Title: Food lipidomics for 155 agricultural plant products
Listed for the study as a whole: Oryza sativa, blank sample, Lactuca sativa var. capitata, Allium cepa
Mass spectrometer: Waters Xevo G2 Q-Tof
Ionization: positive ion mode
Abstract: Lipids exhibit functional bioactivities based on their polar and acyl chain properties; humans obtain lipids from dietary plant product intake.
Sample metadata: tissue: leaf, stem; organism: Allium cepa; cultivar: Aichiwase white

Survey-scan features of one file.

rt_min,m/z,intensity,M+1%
6.48,895.534,7.3e2,-
6.48,716.512,5.6e2,-
6.48,565.566,3.4e2,-
6.48,536.435,2.8e2,-
6.50,625.514,1.6e3,-
6.50,798.647,7.6e2,-
6.50,756.562,6.9e2,-
6.50,535.415,5.9e2,-
6.50,691.509,5.7e2,-
6.50,859.704,4.9e2,-
6.50,774.268,4.9e2,-
6.50,699.604,4.7e2,-
6.50,688.486,4.7e2,-
6.50,766.644,3.1e2,-
6.53,197.082,8.6e2,-
6.53,397.314,4.2e2,-
6.53,855.702,3.5e2,-
6.53,828.677,3.1e2,-
6.53,715.510,2.9e2,-
6.55,782.638,1.6e3,52
6.55,817.676,8.6e2,-
6.55,279.161,3.6e2,-
6.55,787.618,3.4e2,-
6.57,784.660,5.8e2,-
6.57,255.211,4.2e2,-
6.57,812.645,1.4e3,-
6.57,892.536,7.5e2,-
6.57,1032.791,6.5e2,-
6.57,845.631,6.4e2,-
6.57,895.550,6.2e2,-
6.57,644.607,3.6e2,-
6.58,884.731,8.9e2,-
6.58,721.684,7.3e2,-
6.58,895.563,5.3e2,-
6.58,755.742,5.1e2,-
6.58,719.670,3.2e2,-
6.61,911.738,5.7e2,-
6.61,874.618,5.6e2,-
6.61,853.723,5.3e2,-
6.61,129.102,3.8e2,-
6.61,384.329,3.4e2,-
6.61,782.567,1.5e3,-
6.61,874.740,8.9e2,35
6.61,712.500,5.6e2,-
6.61,465.469,4.7e2,-
6.61,865.673,4.5e2,-
6.61,863.746,4.3e2,-
6.61,748.615,4.2e2,-
6.62,1464.983,9.1e2,-
6.62,427.374,3.1e2,-
6.62,705.666,2.8e2,-
6.63,553.448,1.3e3,-
6.63,888.767,7.4e2,-
6.63,781.553,4.4e2,-
6.63,874.574,3.9e2,-
6.63,930.648,3.7e2,-
6.63,575.514,3.3e2,-
6.63,982.551,2.8e2,-
6.63,881.655,2.7e2,-
6.63,637.591,1.2e3,-
6.63,884.718,1.2e3,59
6.63,874.752,1.1e3,-
6.63,894.532,8.2e2,-
6.63,865.686,7.8e2,-
6.63,654.608,7.4e2,-
6.63,760.570,6.3e2,-
6.63,397.379,6.2e2,30
6.63,716.526,5.9e2,-
6.63,912.757,5.6e2,-
6.63,171.150,4.0e2,-
6.63,1060.831,3.1e2,-
6.63,1059.856,3.0e2,-
6.63,708.690,3.0e2,-
6.64,410.384,1.3e3,-
6.64,784.579,6.7e2,-
6.64,1445.948,4.5e2,-
6.64,397.388,4.3e2,-
6.64,1447.956,2.8e2,-
6.65,930.780,7.5e2,-
6.65,872.718,7.2e2,-
6.65,654.634,6.7e2,-
6.65,749.610,6.2e2,-
6.65,632.557,4.2e2,-
6.65,885.565,3.1e2,-
6.66,758.584,1.6e3,-
6.66,827.715,1.5e3,43
6.66,910.752,9.1e2,-
6.66,929.770,6.7e2,-
6.66,995.813,5.2e2,-
6.66,638.588,5.0e2,-
6.66,655.617,4.9e2,-
6.66,866.695,4.9e2,-
6.66,994.822,4.0e2,-
6.66,609.593,2.9e2,-
6.67,552.432,9.2e2,-
6.67,759.573,8.6e2,-
6.67,1446.938,7.1e2,-
6.67,889.769,4.4e2,-
6.67,929.629,4.3e2,-
6.67,895.536,4.2e2,-
6.67,1010.835,2.8e2,-
6.67,844.740,1.1e3,77
6.67,738.687,1.1e3,68
6.67,149.928,5.9e2,-
6.67,887.753,5.6e2,-
6.67,780.566,5.1e2,-
6.67,691.498,5.0e2,-
6.67,581.502,2.9e2,-
6.67,271.243,2.8e2,-
6.67,782.649,9.6e2,-
6.67,688.495,5.3e2,-
6.68,928.779,7.9e2,74
6.68,856.660,5.6e2,-
6.68,911.760,3.9e2,-
6.68,207.158,3.4e2,-
6.68,1011.865,2.8e2,-
6.69,893.533,9.2e2,-
6.69,884.736,6.8e2,-
6.69,1138.557,3.8e2,-
6.69,759.558,9.2e2,-
6.69,190.957,6.5e2,-
6.69,756.556,6.1e2,-
6.69,1058.829,3.9e2,-
6.70,632.573,7.6e2,-
6.70,714.522,7.0e2,-
6.70,873.713,6.7e2,-
6.70,973.650,5.8e2,-
6.70,845.613,2.8e2,-
6.70,1467.928,8.6e2,25
6.70,873.629,8.0e2,-
6.70,874.591,7.5e2,-
6.70,749.624,7.0e2,-
6.70,632.552,5.1e2,-
6.70,982.825,4.3e2,-
6.70,691.514,3.2e2,-
6.70,1008.837,3.2e2,-
6.70,543.487,3.1e2,-
6.70,622.612,2.7e2,-
6.71,1463.971,1.2e3,-
6.71,167.034,1.0e3,-
6.71,170.127,9.2e2,-
6.71,856.675,8.4e2,-
6.71,910.735,5.2e2,-
6.71,632.586,4.9e2,-
6.71,1446.967,4.7e2,-
6.71,1058.808,4.5e2,-
6.71,874.650,3.1e2,-
6.71,870.690,1.4e3,-
6.71,634.576,7.5e2,-
6.71,552.437,5.2e2,-
6.71,844.606,4.8e2,-
6.71,633.570,3.9e2,-
6.71,924.715,3.4e2,-
6.71,465.474,2.8e2,-
6.72,720.643,1.1e3,-
6.72,582.583,9.2e2,-
6.72,604.570,6.1e2,54
6.72,887.734,4.6e2,-
6.72,623.597,3.8e2,-
6.72,872.645,1.1e3,-
6.72,780.560,5.4e2,-
6.72,688.483,5.3e2,54
6.72,568.433,5.2e2,-
6.72,338.338,4.7e2,-
6.72,722.643,4.6e2,-
6.72,700.625,4.3e2,-
6.72,544.496,3.0e2,-
6.72,427.372,3.0e2,-
6.73,750.637,7.3e2,-
6.73,566.560,6.7e2,-
6.73,575.506,4.1e2,-
6.73,392.288,4.1e2,-
6.73,714.492,4.1e2,-
6.74,690.507,1.0e3,-
6.74,559.530,8.4e2,-
6.74,535.424,5.0e2,-
6.74,844.757,4.0e2,-
6.74,151.075,3.0e2,-
6.76,1466.032,1.4e3,-
6.76,844.728,9.0e2,-
6.76,792.555,5.6e2,-
6.76,670.627,4.9e2,-
6.76,106.067,3.6e2,-
6.77,708.652,1.4e3,-
6.77,1464.006,8.2e2,-
6.77,536.436,5.0e2,-
6.77,716.531,4.9e2,-
6.77,874.749,3.2e2,-
6.77,858.621,3.1e2,-
6.77,465.467,2.8e2,-
6.77,1138.578,2.8e2,-
6.79,708.658,1.1e3,-
6.79,901.970,9.6e2,-
6.79,908.517,2.9e2,-
6.79,691.528,2.8e2,-
6.80,805.555,1.1e3,-
6.80,698.653,1.1e3,54
6.80,614.552,8.3e2,-
6.80,806.534,7.1e2,-
6.80,862.701,5.8e2,-
6.80,536.422,4.0e2,-
6.80,700.676,3.2e2,-
6.82,873.596,1.6e3,-
6.82,807.544,1.1e3,82
6.82,197.188,5.9e2,-
6.82,279.156,5.3e2,-
6.82,898.747,4.7e2,-
6.82,715.531,3.1e2,-
6.84,906.263,9.1e2,-
6.84,856.686,8.8e2,-
6.84,170.130,8.3e2,-
6.84,766.643,4.4e2,-
6.84,691.500,3.8e2,-
6.87,1447.968,1.2e3,95
6.87,1034.824,8.5e2,49
6.87,783.583,6.4e2,-
6.88,485.768,1.1e3,-
6.88,149.023,1.1e3,-
6.88,907.261,9.4e2,-
6.88,690.515,8.4e2,-
6.88,812.679,5.8e2,-
6.88,887.632,4.0e2,-
6.89,486.768,1.3e3,27
6.89,812.654,9.6e2,67
6.89,784.580,8.1e2,-
6.89,137.060,5.6e2,-
6.89,1063.853,4.8e2,-
6.89,1062.838,4.4e2,-
6.89,553.454,3.9e2,-
6.90,973.539,7.0e2,-
6.90,485.745,6.3e2,-
6.90,486.264,5.5e2,-
6.90,587.556,4.4e2,-
6.90,427.383,3.8e2,-
6.90,907.533,3.2e2,-
6.91,722.698,1.0e3,-
6.91,715.486,3.8e2,-
6.92,893.555,1.1e3,-
6.92,898.722,1.1e3,-
6.92,748.604,6.8e2,-
6.92,913.761,6.8e2,-
6.92,793.577,5.7e2,-
6.92,118.087,5.3e2,-
6.92,469.524,3.9e2,-
6.92,199.170,3.3e2,-
6.92,792.566,3.1e2,-
6.92,886.598,2.7e2,-
6.92,167.033,2.7e2,-
6.93,768.683,8.8e2,-
6.93,1011.848,5.0e2,-
6.93,596.596,3.1e2,-
6.93,391.286,1.4e3,-
6.93,767.693,1.3e3,-
6.93,807.703,1.3e3,37
6.93,129.102,3.5e2,-
6.93,209.079,2.9e2,-
6.94,602.554,4.7e2,-
6.94,976.818,4.5e2,-
6.94,687.652,3.4e2,-
6.94,760.586,3.0e2,-
6.94,890.774,3.0e2,-
6.95,898.740,1.2e3,-
6.95,1010.877,7.8e2,-
6.95,1469.941,7.1e2,88
6.95,838.733,5.6e2,-
6.95,593.584,5.4e2,-
6.95,855.744,7.3e2,-
6.95,912.766,5.4e2,69
6.95,750.685,5.2e2,-
6.95,468.504,4.9e2,-
6.95,551.422,4.2e2,-
6.96,873.588,1.4e3,-
6.96,807.685,1.2e3,45
6.96,899.724,9.3e2,-
6.96,147.931,9.0e2,-
6.96,780.563,7.3e2,-
6.96,553.440,7.0e2,-
6.96,1469.961,4.9e2,-
6.96,121.064,4.2e2,-
6.96,864.714,3.5e2,-
6.96,877.730,2.8e2,-
6.96,894.551,1.1e3,25
6.96,856.761,4.1e2,-
6.96,861.638,3.5e2,-
6.97,661.653,6.2e2,-
6.97,847.282,5.2e2,-
6.97,1012.858,4.3e2,-
6.97,1446.956,4.1e2,-
6.97,860.686,3.2e2,-
6.97,846.293,1.1e3,-
6.97,898.723,8.4e2,-
6.97,149.931,8.2e2,-
6.97,188.957,7.9e2,-
6.98,714.657,9.6e2,24
6.98,190.957,8.2e2,-
6.98,899.743,7.1e2,-
6.98,855.719,6.2e2,-
6.98,756.539,4.2e2,61
6.98,1470.971,3.6e2,-
6.98,575.503,3.3e2,-
6.98,894.539,1.0e3,-
6.98,714.508,9.6e2,47
6.98,1010.859,8.6e2,79
6.98,907.541,4.0e2,-
6.98,746.507,3.2e2,-
6.99,745.524,1.3e3,-
6.99,888.710,1.3e3,-
6.99,594.584,5.5e2,-
6.99,855.745,5.5e2,-
6.99,633.563,3.5e2,-
6.99,271.240,3.1e2,-
6.99,163.146,3.1e2,-
6.99,874.758,3.0e2,-
7.00,743.534,1.5e3,-
7.00,649.591,1.3e3,-
7.00,415.429,7.9e2,-
7.00,392.287,6.0e2,-
7.01,782.567,1.5e3,-
7.01,885.718,1.4e3,-
7.01,170.128,1.4e3,-
7.01,1447.955,1.3e3,65
7.01,188.959,6.1e2,-
7.01,895.538,6.1e2,-
7.01,610.625,5.9e2,-
7.01,609.619,5.4e2,-
7.01,217.193,5.1e2,-
7.01,149.133,4.9e2,-
7.01,792.614,4.5e2,-
7.01,687.624,4.0e2,-
7.01,845.614,3.5e2,-
7.01,858.625,2.9e2,-
7.03,941.662,1.3e3,-
7.03,1471.958,7.8e2,-
7.03,751.627,5.1e2,-
7.03,191.180,4.8e2,-
7.03,259.242,4.3e2,-
7.03,189.091,3.4e2,-
7.04,1010.838,1.5e3,-
7.06,582.497,1.1e3,-
7.06,690.510,9.0e2,-
7.06,759.572,7.6e2,46
7.06,724.721,5.7e2,-
7.06,941.628,5.0e2,-
7.06,868.714,4.1e2,-
7.06,1441.001,3.9e2,109
7.06,697.485,3.0e2,-
7.06,909.525,2.8e2,-
7.06,786.609,2.7e2,-
7.07,864.712,1.5e3,-
7.07,756.553,7.5e2,-
7.07,1001.405,6.5e2,-
7.07,688.486,4.6e2,-
7.07,866.710,4.3e2,-
7.07,900.729,3.8e2,-
7.09,889.760,9.6e2,-
7.09,912.755,9.6e2,-
7.09,1011.833,9.4e2,-
7.09,595.471,7.6e2,-
7.09,1441.964,4.8e2,-
7.09,118.085,4.8e2,-
7.09,599.495,4.3e2,-
7.09,1452.983,3.3e2,-
7.09,593.590,1.3e3,-
7.09,383.333,3.9e2,-
7.09,874.598,3.3e2,-
7.09,781.554,3.2e2,-
7.10,698.586,1.6e3,37
7.10,888.772,1.4e3,-
7.10,1472.971,9.3e2,31
7.10,928.749,4.7e2,-
7.10,191.176,2.9e2,-
7.10,327.306,2.8e2,-
7.10,1448.015,2.7e2,-
7.12,1471.942,7.1e2,-
7.12,679.563,6.2e2,-
7.12,712.498,4.8e2,-
7.12,397.314,3.6e2,-
7.12,924.710,3.6e2,-
7.14,409.379,1.6e3,-
7.14,1036.834,5.1e2,-
7.14,968.861,4.5e2,-
7.14,1021.831,3.3e2,-
7.14,651.634,3.0e2,-
7.16,895.674,1.5e3,64
7.16,978.829,1.2e3,79
7.16,873.579,8.0e2,-
7.16,759.563,8.0e2,-
7.16,911.637,7.3e2,-
7.16,1006.804,7.3e2,-
7.16,964.759,5.0e2,-
7.16,752.613,4.2e2,-
7.16,171.148,3.8e2,-
7.16,892.550,3.7e2,-
7.16,1442.992,3.2e2,-
7.16,543.478,3.1e2,-
7.17,665.616,6.8e2,-
7.17,918.755,6.5e2,-
7.17,1011.855,6.4e2,-
7.17,905.747,5.0e2,-
7.17,552.434,4.3e2,-
